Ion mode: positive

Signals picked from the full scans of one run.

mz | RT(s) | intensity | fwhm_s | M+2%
223.984 | 43 | 5.7e2 | 4 | -
640.874 | 43 | 4.3e2 | 4 | -
111.007 | 43 | 3.7e2 | 5 | -
638.875 | 43 | 3.4e2 | 4 | -
200.970 | 43 | 3.3e2 | 4 | -
669.827 | 43 | 3.2e2 | 3 | -
639.877 | 43 | 3.2e2 | 3 | -
642.867 | 43 | 2.7e2 | 4 | -
413.877 | 43 | 2.6e2 | 4 | -
382.924 | 43 | 2.5e2 | 4 | -
268.948 | 43 | 1.7e2 | 4 | -
384.924 | 43 | 1.7e2 | 4 | -
183.960 | 43 | 1.7e2 | 4 | -
383.924 | 43 | 1.5e2 | 4 | -
128.019 | 43 | 1.5e2 | 5 | -
231.924 | 43 | 1.3e2 | 4 | -
410.921 | 43 | 1.1e2 | 4 | -
441.873 | 43 | 9.8e1 | 4 | -
526.897 | 43 | 9.4e1 | 3 | -
270.943 | 43 | 8.6e1 | 3 | -
527.873 | 43 | 8.1e1 | 3 | -
182.958 | 43 | 5.2e2 | 5 | -
213.912 | 43 | 4.0e2 | 4 | -
140.959 | 43 | 3.7e2 | 5 | -
671.826 | 43 | 3.7e2 | 4 | -
254.938 | 43 | 3.7e2 | 3 | 22
112.004 | 43 | 3.5e2 | 5 | -
641.873 | 43 | 3.3e2 | 4 | -
670.828 | 43 | 3.1e2 | 3 | -
672.825 | 43 | 2.6e2 | 3 | -
224.988 | 43 | 2.2e2 | 4 | -
225.985 | 43 | 2.0e2 | 4 | -
643.854 | 43 | 1.8e2 | 3 | -
700.788 | 43 | 1.8e2 | 3 | -
444.827 | 43 | 1.6e2 | 3 | -
702.785 | 43 | 1.6e2 | 3 | -
214.914 | 43 | 1.5e2 | 4 | -
414.879 | 43 | 1.5e2 | 4 | -
415.873 | 43 | 1.4e2 | 4 | -
701.781 | 43 | 1.4e2 | 4 | -
202.970 | 43 | 1.4e2 | 3 | -
151.034 | 43 | 1.3e2 | 4 | -
644.849 | 43 | 1.1e2 | 3 | -
555.846 | 43 | 8.9e1 | 4 | -
244.871 | 43 | 8.4e1 | 4 | -
524.899 | 43 | 8.3e1 | 4 | -
109.997 | 44 | 8.1e2 | 3 | -
114.986 | 44 | 1.6e2 | 5 | -
112.967 | 44 | 1.5e2 | 5 | -
674.812 | 44 | 9.2e1 | 3 | -
215.914 | 44 | 8.4e1 | 3 | -
557.854 | 44 | 8.2e1 | 4 | -
269.950 | 44 | 8.0e1 | 3 | -
184.957 | 44 | 1.7e2 | 5 | -
320.862 | 46 | 1.0e3 | 2 | -
322.861 | 46 | 4.5e2 | 2 | -
351.817 | 46 | 4.1e2 | 2 | -
274.871 | 47 | 6.0e2 | 3 | -
526.753 | 47 | 3.1e2 | 3 | -
510.779 | 47 | 1.9e2 | 3 | -
528.747 | 47 | 1.7e2 | 2 | -
442.792 | 47 | 2.9e2 | 3 | -
190.911 | 47 | 2.3e2 | 3 | -
616.669 | 47 | 2.3e2 | 2 | -
768.609 | 47 | 1.3e2 | 2 | -
290.843 | 48 | 2.6e3 | 3 | 32
206.879 | 48 | 1.5e3 | 3 | -
122.921 | 48 | 1.1e3 | 4 | -
208.882 | 48 | 4.8e2 | 3 | -
542.724 | 48 | 4.2e2 | 3 | -
458.765 | 48 | 3.9e2 | 3 | -
124.922 | 48 | 2.2e2 | 3 | -
544.723 | 48 | 2.0e2 | 2 | -
632.647 | 48 | 1.8e2 | 2 | -
294.844 | 48 | 1.2e2 | 3 | -
1028.474 | 48 | 8.2e1 | 2 | -
112.895 | 49 | 5.5e2 | 2 | -
210.970 | 49 | 2.4e2 | 2 | -
222.027 | 50 | 2.1e2 | 2 | -
185.030 | 50 | 7.1e2 | 3 | -
171.015 | 50 | 4.9e2 | 3 | -
184.072 | 50 | 1.9e2 | 3 | -
175.116 | 50 | 1.2e2 | 3 | -
105.110 | 50 | 9.4e1 | 2 | -
174.892 | 51 | 1.2e2 | 4 | -
130.044 | 51 | 5.7e2 | 3 | -
102.054 | 51 | 1.4e2 | 3 | -
147.073 | 52 | 4.2e2 | 4 | -
215.017 | 52 | 2.1e2 | 3 | -
104.069 | 52 | 1.4e2 | 2 | -
252.972 | 52 | 8.3e1 | 4 | -
219.024 | 52 | 2.1e2 | 4 | -
203.052 | 52 | 1.3e2 | 3 | -
138.051 | 54 | 3.9e2 | 2 | -
263.012 | 55 | 6.8e2 | 10 | -
116.066 | 55 | 4.6e2 | 3 | -
489.188 | 55 | 3.1e2 | 4 | -
543.124 | 55 | 8.5e2 | 3 | -
276.116 | 55 | 4.7e2 | 2 | -
335.060 | 55 | 4.4e2 | 2 | -
490.175 | 55 | 4.3e2 | 3 | -
325.108 | 55 | 4.1e2 | 2 | -
343.120 | 55 | 2.4e2 | 2 | -
147.075 | 55 | 2.3e2 | 4 | -
123.054 | 55 | 1.2e2 | 2 | -
514.121 | 55 | 1.0e2 | 3 | -
365.098 | 56 | 1.0e3 | 5 | -
348.064 | 56 | 9.3e2 | 3 | -
127.037 | 56 | 2.2e2 | 3 | -
349.072 | 56 | 1.7e2 | 3 | -
145.048 | 56 | 1.4e2 | 4 | -
476.161 | 56 | 1.4e2 | 4 | -
613.149 | 56 | 1.1e2 | 4 | -
381.057 | 56 | 3.6e3 | 3 | -
382.072 | 56 | 1.2e3 | 5 | -
383.074 | 56 | 1.0e3 | 4 | -
723.189 | 56 | 5.9e2 | 3 | -
707.211 | 56 | 2.8e2 | 2 | -
1065.298 | 56 | 2.3e2 | 3 | -
384.074 | 56 | 1.8e2 | 4 | -
643.160 | 56 | 1.4e2 | 4 | -
475.172 | 56 | 1.2e2 | 4 | -
133.059 | 56 | 1.1e2 | 6 | -
460.199 | 57 | 3.2e2 | 3 | -
797.129 | 57 | 1.2e2 | 4 | -
859.112 | 57 | 1.2e2 | 6 | -
118.084 | 58 | 2.4e2 | 4 | -
242.986 | 58 | 5.2e2 | 3 | -
623.057 | 58 | 1.2e2 | 2 | -
277.030 | 59 | 2.5e2 | 8 | -
118.084 | 80 | 2.4e2 | 3 | -
349.070 | 80 | 1.9e2 | 3 | -
277.030 | 80 | 1.5e2 | 5 | -
185.008 | 81 | 9.4e1 | 5 | -
150.057 | 85 | 1.4e2 | 7 | -
133.032 | 86 | 9.7e1 | 6 | -
242.987 | 90 | 1.7e2 | 8 | -
169.010 | 90 | 1.4e2 | 8 | -
393.980 | 93 | 2.4e2 | 7 | -
129.016 | 93 | 2.0e2 | 9 | -
139.001 | 93 | 1.9e2 | 9 | -
438.976 | 93 | 1.6e2 | 9 | -
111.007 | 93 | 8.0e1 | 7 | -
157.011 | 93 | 8.0e1 | 10 | -
337.087 | 102 | 1.3e2 | 8 | -
123.041 | 107 | 3.6e2 | 5 | -
643.163 | 108 | 5.1e2 | 4 | 19
322.080 | 108 | 5.0e2 | 3 | -
514.122 | 108 | 1.2e2 | 3 | -
323.079 | 108 | 9.2e1 | 4 | -
330.059 | 108 | 8.8e1 | 4 | -
130.048 | 108 | 8.8e1 | 5 | -
332.133 | 110 | 1.6e2 | 3 | -
147.044 | 112 | 8.7e1 | 5 | -
182.075 | 113 | 7.1e2 | 6 | -
613.152 | 113 | 5.0e2 | 3 | 16
165.050 | 113 | 4.6e2 | 10 | -
307.074 | 113 | 4.0e2 | 4 | -
136.072 | 113 | 2.5e2 | 5 | -
101.021 | 113 | 1.4e2 | 6 | -
484.107 | 113 | 1.3e2 | 3 | -
307.579 | 113 | 1.2e2 | 3 | -
346.052 | 113 | 8.6e1 | 2 | -
348.067 | 117 | 3.2e2 | 4 | -
269.106 | 119 | 3.3e2 | 5 | -
136.059 | 119 | 3.0e2 | 4 | -
132.093 | 122 | 6.1e2 | 2 | -
133.104 | 122 | 9.2e1 | 5 | -
152.055 | 123 | 1.3e2 | 4 | -
346.108 | 126 | 1.6e2 | 4 | -
229.152 | 129 | 1.1e2 | 6 | -
261.143 | 131 | 1.0e2 | 4 | -
568.131 | 132 | 1.3e2 | 5 | -
538.123 | 138 | 1.3e2 | 3 | -
247.129 | 147 | 8.6e1 | 3 | -
167.088 | 153 | 2.6e2 | 3 | -
121.082 | 153 | 1.6e2 | 3 | -
131.048 | 153 | 1.0e2 | 3 | -
281.148 | 160 | 1.5e2 | 2 | -
220.112 | 162 | 4.9e2 | 2 | -
219.131 | 164 | 1.5e2 | 3 | -
219.050 | 166 | 1.3e2 | 4 | -
259.038 | 170 | 8.8e1 | 4 | -
219.047 | 171 | 1.6e2 | 3 | -
203.135 | 172 | 9.7e1 | 3 | -
474.166 | 175 | 6.3e2 | 3 | 6
319.133 | 176 | 1.3e2 | 3 | -
298.095 | 182 | 1.5e2 | 2 | -
501.119 | 183 | 2.2e2 | 3 | -
158.960 | 185 | 7.9e1 | 28 | -
235.139 | 186 | 4.2e2 | 3 | -
229.153 | 186 | 8.1e1 | 9 | -
449.193 | 188 | 2.2e2 | 3 | -
205.093 | 191 | 5.5e2 | 3 | -
146.059 | 191 | 8.1e1 | 2 | -
189.068 | 192 | 2.3e2 | 3 | -
593.192 | 193 | 1.4e2 | 2 | -
307.166 | 194 | 1.4e2 | 4 | -
561.231 | 196 | 1.5e2 | 3 | -
338.083 | 198 | 3.9e2 | 3 | -
265.151 | 200 | 2.0e2 | 3 | -
231.168 | 201 | 2.0e2 | 3 | -
730.155 | 201 | 1.3e2 | 3 | -
158.964 | 204 | 8.2e1 | 6 | -
787.210 | 208 | 1.1e2 | 4 | -
611.155 | 211 | 1.2e2 | 3 | -
581.133 | 216 | 5.1e3 | 3 | -
582.146 | 216 | 1.9e3 | 3 | 8
1161.276 | 216 | 1.9e2 | 3 | -
563.130 | 216 | 1.4e2 | 3 | -
580.130 | 216 | 1.2e2 | 3 | -
563.136 | 217 | 1.2e2 | 5 | -
579.113 | 217 | 8.7e1 | 2 | -
436.172 | 218 | 1.8e2 | 9 | -
177.052 | 219 | 2.3e2 | 3 | -
467.116 | 220 | 9.6e1 | 4 | -
449.100 | 220 | 1.3e2 | 4 | -
595.156 | 227 | 4.7e2 | 4 | -
581.134 | 228 | 5.0e3 | 6 | -
580.138 | 228 | 1.7e2 | 4 | -
406.160 | 230 | 1.5e2 | 9 | -
727.194 | 230 | 1.1e2 | 3 | -
582.146 | 231 | 2.1e3 | 7 | 7
563.137 | 231 | 1.6e2 | 8 | -
603.120 | 231 | 9.3e1 | 8 | -
1161.291 | 232 | 1.8e2 | 5 | -
563.130 | 232 | 1.7e2 | 5 | -
580.129 | 232 | 1.4e2 | 4 | -
613.138 | 232 | 1.3e2 | 6 | -
1162.278 | 232 | 1.0e2 | 6 | -
245.184 | 232 | 1.7e2 | 2 | -
1146.291 | 232 | 8.2e1 | 2 | -
566.149 | 233 | 2.3e3 | 3 | 6
547.140 | 233 | 2.1e2 | 3 | -
1129.281 | 233 | 1.1e2 | 3 | -
233.081 | 234 | 1.3e2 | 2 | -
615.140 | 235 | 9.6e1 | 4 | -
612.158 | 235 | 4.4e3 | 4 | 8
449.103 | 235 | 3.5e2 | 3 | -
610.145 | 235 | 2.7e2 | 4 | -
664.065 | 235 | 1.6e2 | 4 | -
665.073 | 235 | 1.4e2 | 4 | -
613.935 | 235 | 1.1e2 | 3 | -
1221.301 | 236 | 2.4e2 | 3 | -
643.138 | 236 | 1.5e2 | 5 | -
609.138 | 236 | 1.3e2 | 3 | -
633.131 | 236 | 1.2e2 | 4 | -
1274.215 | 236 | 1.1e2 | 3 | 48
665.067 | 236 | 1.1e2 | 4 | -
515.134 | 236 | 1.3e2 | 2 | -
757.205 | 238 | 1.8e2 | 3 | -
595.157 | 240 | 4.7e2 | 3 | -
338.054 | 240 | 3.9e2 | 5 | -
355.060 | 240 | 2.8e2 | 5 | -
581.139 | 240 | 1.7e2 | 3 | -
337.044 | 241 | 1.4e3 | 5 | -
726.005 | 241 | 8.1e1 | 4 | -
653.301 | 242 | 9.5e1 | 4 | -
272.108 | 242 | 9.2e1 | 3 | -
565.138 | 244 | 4.7e3 | 5 | -
566.150 | 244 | 1.9e3 | 3 | -
245.183 | 244 | 2.5e2 | 3 | -
547.136 | 244 | 1.5e2 | 4 | -
433.108 | 244 | 1.0e2 | 4 | -
587.124 | 244 | 9.2e1 | 3 | -
727.198 | 245 | 2.2e2 | 3 | -
340.068 | 245 | 8.0e2 | 3 | 3
730.032 | 245 | 1.9e2 | 4 | -
1068.096 | 245 | 1.1e2 | 2 | -
437.984 | 245 | 9.9e1 | 4 | -
434.010 | 245 | 8.2e1 | 4 | -
450.104 | 247 | 8.2e2 | 3 | -
431.095 | 247 | 8.6e1 | 2 | -
547.135 | 249 | 3.9e2 | 5 | -
773.179 | 249 | 1.0e2 | 3 | -
566.149 | 250 | 3.2e3 | 4 | 6
1129.292 | 250 | 1.6e2 | 3 | -
1182.203 | 250 | 1.1e2 | 4 | -
1693.429 | 250 | 9.9e1 | 3 | -
159.098 | 252 | 1.0e2 | 4 | -
595.159 | 254 | 3.3e2 | 4 | -
655.176 | 254 | 9.2e1 | 2 | -
236.173 | 255 | 6.6e2 | 3 | -
648.071 | 257 | 2.0e2 | 6 | -
617.141 | 257 | 1.6e2 | 5 | -
598.392 | 257 | 1.6e2 | 3 | -
595.117 | 257 | 7.9e3 | 2 | -
596.159 | 257 | 5.9e3 | 4 | 9
433.106 | 257 | 7.0e2 | 4 | 7
596.713 | 257 | 2.3e2 | 4 | -
1242.217 | 257 | 1.9e2 | 5 | 52
597.716 | 257 | 1.7e2 | 3 | -
1211.292 | 257 | 1.0e2 | 4 | -
1784.462 | 257 | 1.0e2 | 3 | -
595.735 | 257 | 9.1e1 | 3 | -
1837.386 | 257 | 8.7e1 | 3 | 41
1189.308 | 257 | 8.6e1 | 4 | -
338.083 | 260 | 1.6e2 | 3 | -
480.214 | 260 | 1.2e3 | 3 | -
741.196 | 262 | 1.8e2 | 4 | -
395.093 | 263 | 7.9e1 | 3 | -
758.190 | 263 | 3.6e3 | 3 | 9
565.146 | 263 | 4.4e2 | 4 | -
179.065 | 263 | 1.5e2 | 3 | -
779.171 | 263 | 1.1e2 | 3 | -
756.182 | 263 | 9.4e1 | 3 | -
626.173 | 265 | 4.7e3 | 4 | 9
787.200 | 265 | 3.7e3 | 3 | 14
463.117 | 265 | 2.6e2 | 5 | -
626.758 | 265 | 1.4e2 | 3 | -
482.232 | 266 | 6.6e2 | 3 | -
678.079 | 266 | 1.9e2 | 3 | -
679.085 | 266 | 1.4e2 | 4 | -
647.153 | 266 | 1.3e2 | 5 | -
681.128 | 266 | 1.2e2 | 3 | -
1302.239 | 266 | 9.5e1 | 3 | -
579.164 | 267 | 1.1e2 | 4 | -
480.214 | 268 | 1.0e3 | 3 | -
771.198 | 270 | 1.5e2 | 3 | -
158.960 | 270 | 9.1e1 | 20 | -
683.135 | 271 | 1.4e3 | 3 | 10
653.133 | 271 | 1.9e2 | 4 | -
596.156 | 271 | 1.2e2 | 5 | -
279.167 | 273 | 1.6e2 | 3 | -
433.106 | 273 | 1.1e3 | 3 | -
496.209 | 274 | 8.5e1 | 6 | -
758.195 | 274 | 1.5e2 | 2 | -
787.199 | 276 | 1.8e2 | 3 | 20
347.164 | 278 | 1.7e2 | 3 | -
339.068 | 278 | 3.3e2 | 3 | -
503.185 | 279 | 8.2e2 | 3 | -
341.137 | 279 | 1.8e2 | 3 | -
669.159 | 279 | 1.6e2 | 4 | -
538.220 | 279 | 1.6e2 | 2 | -
757.188 | 280 | 7.3e2 | 4 | -
311.126 | 280 | 2.1e2 | 3 | -
593.143 | 280 | 1.1e2 | 5 | -
543.177 | 280 | 1.0e2 | 3 | -
358.138 | 280 | 8.3e1 | 4 | -
787.200 | 281 | 1.2e2 | 4 | -
609.179 | 281 | 9.0e1 | 3 | -
165.052 | 281 | 8.1e1 | 3 | -
147.041 | 281 | 3.5e2 | 3 | -
463.118 | 283 | 8.2e2 | 3 | -
449.103 | 284 | 4.0e2 | 3 | 9
339.075 | 285 | 1.3e2 | 3 | -
321.053 | 287 | 1.5e2 | 4 | -
577.148 | 288 | 9.1e1 | 7 | -
147.043 | 290 | 1.7e2 | 4 | -
801.213 | 291 | 5.9e3 | 4 | 13
763.175 | 291 | 9.8e1 | 5 | -
741.177 | 291 | 1.0e4 | 2 | -
742.197 | 291 | 3.9e3 | 4 | 7
794.138 | 291 | 9.9e1 | 4 | -
493.127 | 292 | 9.2e2 | 4 | -
331.075 | 292 | 8.8e2 | 2 | -
825.126 | 292 | 9.9e1 | 6 | 37
1542.416 | 292 | 8.9e1 | 3 | -
772.205 | 293 | 6.1e3 | 4 | 8
824.116 | 293 | 1.1e2 | 3 | -
793.185 | 294 | 1.3e2 | 5 | -
385.126 | 294 | 1.4e2 | 4 | -
655.180 | 295 | 3.8e2 | 3 | -
301.068 | 295 | 1.0e2 | 3 | -
207.064 | 296 | 9.7e1 | 4 | -
515.150 | 297 | 2.3e2 | 4 | -
347.073 | 299 | 1.5e2 | 4 | -
671.180 | 299 | 2.1e2 | 4 | -
639.181 | 302 | 1.8e3 | 4 | -
209.149 | 302 | 9.1e1 | 3 | -
569.304 | 302 | 8.2e1 | 4 | -
609.171 | 304 | 1.4e2 | 4 | -
577.147 | 305 | 5.4e2 | 4 | -
347.073 | 305 | 9.7e1 | 4 | -
158.958 | 305 | 9.0e1 | 5 | -
625.168 | 307 | 4.0e2 | 3 | -
317.028 | 307 | 8.9e1 | 4 | -
741.193 | 307 | 1.7e3 | 3 | 12
801.211 | 309 | 1.4e2 | 4 | 23
771.203 | 310 | 9.2e2 | 4 | 13
799.158 | 310 | 9.7e1 | 4 | -
353.082 | 314 | 4.6e2 | 6 | 5
209.150 | 314 | 9.3e1 | 5 | -
859.180 | 315 | 9.5e2 | 3 | 15
331.076 | 317 | 1.2e2 | 5 | -
493.109 | 318 | 4.5e3 | 3 | -
494.121 | 318 | 2.0e3 | 3 | -
985.249 | 318 | 1.7e3 | 4 | 17
495.135 | 318 | 6.0e2 | 4 | -
492.119 | 318 | 1.4e2 | 4 | -
1038.161 | 318 | 1.3e2 | 4 | -
829.172 | 319 | 2.1e2 | 6 | -
463.118 | 319 | 3.8e2 | 4 | 5
214.178 | 319 | 8.9e1 | 3 | -
507.107 | 320 | 1.4e2 | 4 | -
845.198 | 320 | 8.7e1 | 3 | -
191.141 | 321 | 1.2e2 | 3 | -
393.185 | 321 | 1.2e2 | 3 | -
659.196 | 328 | 1.3e2 | 4 | -
659.186 | 328 | 9.3e1 | 5 | -
